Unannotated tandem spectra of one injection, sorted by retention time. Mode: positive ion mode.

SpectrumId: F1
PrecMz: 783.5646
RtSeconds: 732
mz_values: [146.9802, 184.0711, 185.0780, 596.4635, 597.4711, 598.4860, 599.5051, 600.5081, 665.5074, 721.4667, 723.4901, 724.4802, 780.5437, 781.5569]
intensity_values: [16, 100, 17, 3, 3, 3, 5, 2, 3, 2, 4, 3, 8, 3]

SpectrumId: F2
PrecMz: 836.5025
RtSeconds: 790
mz_values: [146.9817, 184.0723, 185.0724, 186.0748, 207.9986, 361.2677, 367.2569, 385.2718, 605.5599, 649.5112, 650.5251, 651.5339, 652.5324, 653.5560, 654.5613, 719.4657, 720.4650, 721.4918, 778.5389, 779.5265, 780.5406, 832.5984]
intensity_values: [7, 100, 7, 6, 12, 3, 4, 4, 5, 3, 4, 10, 10, 3, 4, 5, 4, 7, 15, 6, 4, 4]

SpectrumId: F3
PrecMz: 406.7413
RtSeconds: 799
mz_values: [86.0947, 102.0922, 124.9979, 163.0135, 170.9959, 174.9962, 181.0293, 183.0329, 184.0726, 185.0077, 187.0112, 189.0055, 199.0228, 201.0013, 203.0178, 225.0443, 226.0452, 233.0814, 240.0985, 334.1725, 335.1636, 337.1596]
intensity_values: [18, 18, 27, 43, 14, 26, 21, 17, 100, 27, 15, 53, 13, 16, 15, 18, 12, 14, 16, 16, 27, 34]

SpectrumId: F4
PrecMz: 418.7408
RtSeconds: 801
mz_values: [86.0968, 124.9990, 140.9824, 142.9769, 159.0079, 163.0146, 167.0010, 169.0136, 176.9844, 181.0270, 184.0737, 185.0104, 189.0109, 191.0040, 195.0216, 199.0175, 201.0009, 203.0188, 205.0159, 217.0186, 229.0370, 356.1520]
intensity_values: [17, 19, 12, 10, 9, 45, 10, 13, 10, 20, 100, 24, 11, 15, 11, 9, 10, 17, 16, 11, 13, 11]

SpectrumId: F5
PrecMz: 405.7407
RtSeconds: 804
mz_values: [86.0963, 124.9974, 140.9853, 163.0148, 174.9886, 176.9845, 181.0280, 184.0723, 185.0137, 189.0056, 239.0576, 255.0668, 307.1334, 309.1496, 327.1611, 333.1487, 334.1656, 335.1650, 336.1694, 337.1776, 351.1576, 353.1781]
intensity_values: [15, 29, 10, 56, 10, 10, 27, 49, 15, 26, 12, 13, 13, 14, 44, 37, 24, 100, 31, 10, 18, 15]

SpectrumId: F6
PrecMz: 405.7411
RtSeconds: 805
mz_values: [86.0969, 95.0883, 125.0011, 163.0150, 181.0255, 184.0714, 185.0773, 189.0076, 199.0315, 203.0203, 225.0438, 240.1005, 256.0025, 307.1324, 309.1493, 327.1629, 333.1497, 334.1570, 335.1675, 336.1702, 337.1613, 351.1609]
intensity_values: [10, 9, 20, 35, 14, 38, 9, 24, 8, 15, 12, 12, 10, 12, 12, 28, 42, 14, 100, 20, 14, 16]

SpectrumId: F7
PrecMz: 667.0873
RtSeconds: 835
mz_values: [271.9348, 392.0274, 396.9038, 435.4332, 457.3721, 510.2592, 539.9956, 547.3096, 558.0234, 622.0302, 623.0389]
intensity_values: [3, 4, 3, 4, 3, 3, 12, 3, 6, 100, 21]

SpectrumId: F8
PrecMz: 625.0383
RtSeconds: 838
mz_values: [331.9533, 393.9710, 413.9793, 455.9886, 475.9955, 477.9903, 540.0071, 541.0075, 558.0175, 622.0302, 623.0331]
intensity_values: [3, 5, 2, 4, 3, 8, 16, 3, 6, 100, 28]

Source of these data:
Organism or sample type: Mus musculus
Instrument: maXis
Run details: material: gall bladder; extract: methanol-water (7:3); health: healthy; method: C18 reverse phase, ESI positive, maXis Impact HD; treatment: vehicle gavage; background: antibiotic treated (ampicillin, vancomycin, neomycin, metronidazole)
Dataset: Antibiotic Mice All Tissue
